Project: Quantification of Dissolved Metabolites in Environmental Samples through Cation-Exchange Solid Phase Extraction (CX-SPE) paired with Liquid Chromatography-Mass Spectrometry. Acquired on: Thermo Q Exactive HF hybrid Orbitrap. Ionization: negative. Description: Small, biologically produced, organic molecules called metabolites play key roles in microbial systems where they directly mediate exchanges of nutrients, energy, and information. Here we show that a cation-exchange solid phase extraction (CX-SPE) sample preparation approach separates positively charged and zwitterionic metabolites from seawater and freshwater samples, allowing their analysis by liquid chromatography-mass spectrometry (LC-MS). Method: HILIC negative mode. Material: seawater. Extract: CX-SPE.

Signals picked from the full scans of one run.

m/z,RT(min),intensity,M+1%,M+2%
61.987,10.31,9.1e7,-,-
248.973,10.31,4.5e7,2,-
107.035,10.31,6.6e6,4,22
106.040,10.31,5.9e6,7,5
146.965,10.31,2.4e6,-,-
132.056,10.31,2.3e6,6,-
131.035,10.31,1.5e6,-,-
66.009,10.31,1.4e6,-,-
171.067,10.31,1.3e6,8,-
82.040,10.31,1.1e6,-,-
90.009,10.31,1.0e6,-,-
122.035,10.31,9.2e5,-,-
118.040,10.31,9.1e5,-,-
163.062,10.31,8.8e5,7,-
134.035,10.31,7.9e5,-,-
147.067,10.31,7.9e5,-,-
120.056,10.31,7.6e5,4,-
91.029,10.31,7.5e5,-,-
200.002,10.31,7.5e5,-,-
159.067,10.31,7.3e5,4,-
206.047,10.31,7.2e5,-,-
130.040,10.31,7.0e5,-,-
175.062,10.31,6.1e5,-,-
108.019,10.31,5.5e5,-,-
160.062,10.31,5.2e5,-,-
186.078,10.31,5.0e5,-,-
172.062,10.31,4.6e5,-,-
198.078,10.31,4.6e5,-,-
173.082,10.31,4.5e5,-,-
105.045,10.31,4.5e5,-,-
200.094,10.31,4.4e5,-,-
189.078,10.31,4.1e5,-,-
137.986,10.31,3.9e5,-,-
135.067,10.31,3.9e5,-,-
162.067,10.31,3.8e5,-,-
150.067,10.31,3.8e5,-,-
202.073,10.31,3.7e5,-,-
177.078,10.31,3.7e5,-,-
80.011,10.31,3.6e5,-,-
199.007,10.31,3.4e5,-,-
216.089,10.31,3.4e5,-,-
93.008,10.31,3.4e5,-,-
123.055,10.31,3.1e5,-,-
144.056,10.31,3.1e5,-,-
225.089,10.31,3.1e5,-,-
95.024,10.31,3.1e5,-,-
95.975,10.36,8.5e5,-,-
129.018,10.62,7.7e5,-,-
155.059,10.65,4.3e5,-,-
61.001,10.66,3.8e5,-,-
61.987,10.71,8.7e6,-,-
146.965,10.71,9.9e5,-,-
121.029,10.73,3.0e5,-,-
61.987,10.78,2.7e6,-,-
91.058,10.91,3.5e5,-,-
215.074,10.96,3.3e5,-,-
71.013,10.97,3.6e5,-,-
115.003,10.99,1.7e6,-,-
109.040,11.05,1.2e6,-,-
92.024,11.05,4.3e5,-,-
61.001,11.05,3.6e5,-,-
68.013,11.05,3.5e5,-,-
81.045,11.05,3.4e5,-,-
82.029,11.05,3.1e5,-,-
61.996,11.07,3.3e5,-,-
146.965,11.10,7.2e5,-,-
91.029,11.13,7.5e5,-,-
65.013,11.15,4.9e5,-,-
61.001,11.20,4.5e5,-,-
61.987,11.28,8.3e6,-,-
146.965,11.28,9.7e5,-,-
100.985,11.41,5.9e5,-,-
61.987,11.42,6.5e6,-,-
146.965,11.42,8.3e5,-,-
173.957,11.46,7.0e5,-,-
174.954,11.46,4.5e5,-,-
94.980,11.47,3.2e7,-,-
172.957,11.47,7.2e6,-,-
76.969,11.47,4.3e6,-,-
154.947,11.47,3.0e6,-,-
351.042,11.47,1.8e6,10,-
95.979,11.47,1.8e6,-,-
232.925,11.47,1.2e6,-,-
96.976,11.51,1.2e6,-,-
61.987,11.52,2.5e6,-,-
165.019,11.57,1.7e6,8,-
121.029,11.57,6.4e5,-,-
61.001,11.57,3.8e5,-,-
61.987,11.83,2.4e6,-,-
91.029,11.93,7.1e5,-,-
130.040,11.93,4.0e5,-,-
118.040,11.93,4.0e5,-,-
61.987,12.30,2.7e6,-,-
229.018,12.33,6.5e5,9,-
100.985,12.54,5.6e5,-,-
61.001,12.54,4.0e5,-,-
61.987,12.61,2.0e6,-,-
353.150,12.67,4.4e6,1,2
352.147,12.67,5.4e5,-,-
389.127,12.67,3.7e5,-,-
